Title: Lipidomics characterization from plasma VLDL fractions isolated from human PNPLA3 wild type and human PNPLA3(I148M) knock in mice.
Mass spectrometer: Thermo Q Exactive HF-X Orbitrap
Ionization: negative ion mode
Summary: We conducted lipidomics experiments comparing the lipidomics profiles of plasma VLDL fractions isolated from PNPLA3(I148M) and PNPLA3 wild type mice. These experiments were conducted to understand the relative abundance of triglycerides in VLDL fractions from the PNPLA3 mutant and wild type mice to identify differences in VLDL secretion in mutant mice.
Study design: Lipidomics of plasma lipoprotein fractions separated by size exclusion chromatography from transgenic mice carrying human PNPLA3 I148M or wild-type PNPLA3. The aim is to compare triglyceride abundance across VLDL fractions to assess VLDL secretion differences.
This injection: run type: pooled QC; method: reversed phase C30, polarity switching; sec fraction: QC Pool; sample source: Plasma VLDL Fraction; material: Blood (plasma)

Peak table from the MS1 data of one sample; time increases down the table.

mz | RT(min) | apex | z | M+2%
568.8925 | 12.55 | 2.0e5 | - | -
562.8748 | 12.55 | 1.8e5 | - | -
350.8676 | 12.55 | 1.4e5 | - | -
590.8985 | 12.55 | 1.3e5 | - | -
508.8693 | 12.55 | 1.1e5 | - | -
884.5210 | 12.55 | 9.1e4 | - | -
1030.5259 | 12.57 | 2.5e5 | 1 | -
358.8994 | 12.57 | 2.4e5 | - | -
956.5207 | 12.57 | 2.1e5 | - | -
816.5333 | 12.57 | 2.0e5 | 1 | 68
910.5778 | 12.57 | 1.5e5 | - | -
644.9616 | 12.57 | 1.4e5 | - | -
977.5625 | 12.57 | 1.4e5 | - | -
315.0820 | 12.57 | 1.1e5 | - | -
242.1765 | 12.57 | 1.1e5 | - | -
206.6402 | 12.58 | 3.6e5 | - | -
249.2135 | 12.58 | 2.6e5 | - | -
1608.1228 | 12.58 | 2.3e5 | 1 | 46
744.5653 | 12.58 | 1.7e5 | - | -
552.9432 | 12.58 | 1.7e5 | - | -
1024.5078 | 12.58 | 1.5e5 | 1 | -
206.8970 | 12.58 | 1.2e5 | - | -
400.1090 | 12.58 | 1.1e5 | - | -
1092.4942 | 12.58 | 1.0e5 | - | -
1160.4811 | 12.58 | 8.6e4 | - | -
525.4708 | 12.58 | 8.5e4 | - | -
826.6544 | 12.59 | 2.6e5 | - | -
206.8912 | 12.59 | 1.9e5 | - | -
325.1845 | 12.59 | 1.1e5 | - | -
372.1270 | 12.59 | 1.0e5 | - | -
345.9829 | 12.59 | 1.0e5 | - | -
826.1260 | 12.59 | 1.0e5 | - | -
554.9393 | 12.59 | 1.0e5 | - | -
940.5415 | 12.59 | 9.6e4 | - | -
497.4594 | 12.59 | 9.4e4 | - | -
852.9664 | 12.59 | 8.8e4 | - | -
604.8521 | 12.61 | 2.5e5 | - | -
909.5741 | 12.61 | 2.1e5 | - | -
826.6363 | 12.61 | 1.9e5 | - | -
455.1520 | 12.61 | 1.9e5 | - | -
